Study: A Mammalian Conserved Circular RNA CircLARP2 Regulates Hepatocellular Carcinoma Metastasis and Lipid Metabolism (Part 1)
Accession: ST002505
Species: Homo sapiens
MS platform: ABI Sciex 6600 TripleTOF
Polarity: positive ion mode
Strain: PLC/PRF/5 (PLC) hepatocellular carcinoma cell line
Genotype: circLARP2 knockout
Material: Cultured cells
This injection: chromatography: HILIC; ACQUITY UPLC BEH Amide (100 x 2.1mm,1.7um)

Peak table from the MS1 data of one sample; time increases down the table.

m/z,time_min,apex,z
307.094,0.19,2.9e3,1
207.125,0.32,3.1e3,-
668.068,0.33,2.6e3,1
491.290,0.36,1.3e4,1
694.134,0.36,2.4e3,1
232.984,0.39,3.1e3,-
353.046,0.39,3.1e3,1
337.051,0.39,2.8e3,1
355.063,0.40,1.9e4,1
369.352,0.40,6.2e3,-
419.233,0.41,1.7e4,1
363.170,0.41,1.0e4,1
520.352,0.41,5.5e3,-
497.276,0.41,3.5e3,-
347.313,0.41,2.4e3,-
341.266,0.42,2.6e3,-
380.335,0.43,2.6e3,-
371.159,0.43,2.4e3,-
740.542,0.46,1.9e4,1
758.215,0.46,1.8e4,1
1194.814,0.46,1.7e4,1
259.168,0.46,1.6e4,-
751.546,0.46,1.6e4,1
768.571,0.46,1.5e4,1
686.436,0.46,1.2e4,1
427.338,0.46,1.2e4,-
731.411,0.46,1.0e4,1
675.346,0.46,9.1e3,1
455.370,0.46,8.9e3,-
619.288,0.46,6.7e3,-
701.404,0.46,5.7e3,-
415.174,0.46,4.7e3,-
787.475,0.46,4.7e3,-
563.227,0.46,4.4e3,-
438.375,0.46,2.5e3,-
207.033,0.46,2.4e3,-
445.118,0.47,1.9e4,-
806.500,0.47,1.3e4,1
203.143,0.47,1.1e4,-
575.427,0.47,1.1e4,-
822.478,0.47,1.0e4,-
281.050,0.47,9.9e3,-
393.333,0.47,9.9e3,-
446.116,0.47,9.4e3,-
223.064,0.47,8.8e3,-
615.362,0.47,8.0e3,-
662.387,0.47,7.1e3,-
614.180,0.47,6.2e3,-
623.382,0.47,5.9e3,-
784.521,0.47,5.8e3,-
579.530,0.47,5.6e3,-
721.502,0.47,5.2e3,1
527.295,0.47,5.0e3,-
702.408,0.47,4.9e3,-
471.235,0.47,4.9e3,-
601.517,0.47,4.2e3,-
638.567,0.47,4.2e3,-
934.634,0.47,3.8e3,-
322.250,0.47,3.3e3,-
424.362,0.47,3.0e3,-
617.512,0.47,3.0e3,-
615.494,0.47,2.8e3,-
495.262,0.48,2.0e4,-
127.111,0.48,1.6e4,-
417.035,0.48,1.5e4,-
113.133,0.48,1.5e4,-
301.137,0.48,1.2e4,-
368.388,0.48,1.0e4,-
549.482,0.48,8.1e3,-
361.191,0.48,5.6e3,-
403.243,0.48,4.6e3,-
327.076,0.48,4.2e3,-
627.536,0.48,4.0e3,-
221.152,0.48,2.5e3,-
235.169,0.48,2.4e3,-
184.098,0.49,2.1e4,-
359.982,0.49,2.0e4,-
251.978,0.49,1.8e4,-
554.546,0.49,1.8e4,-
526.515,0.49,1.5e4,-
596.592,0.49,1.4e4,-
298.309,0.49,1.2e4,-
121.028,0.49,1.2e4,-
625.537,0.49,1.1e4,-
116.052,0.49,9.0e3,-
551.501,0.49,9.0e3,-
210.954,0.49,8.7e3,-
415.037,0.49,8.2e3,-
326.339,0.49,6.8e3,-
129.127,0.49,5.4e3,-
582.577,0.49,4.9e3,-
287.237,0.49,4.7e3,-
235.168,0.49,3.6e3,-
325.272,0.49,2.8e3,-
622.610,0.49,2.6e3,-
456.439,0.50,1.8e4,-
392.252,0.50,1.2e4,-
256.230,0.50,1.1e4,-
270.278,0.50,5.4e3,-
583.379,0.50,4.5e3,-
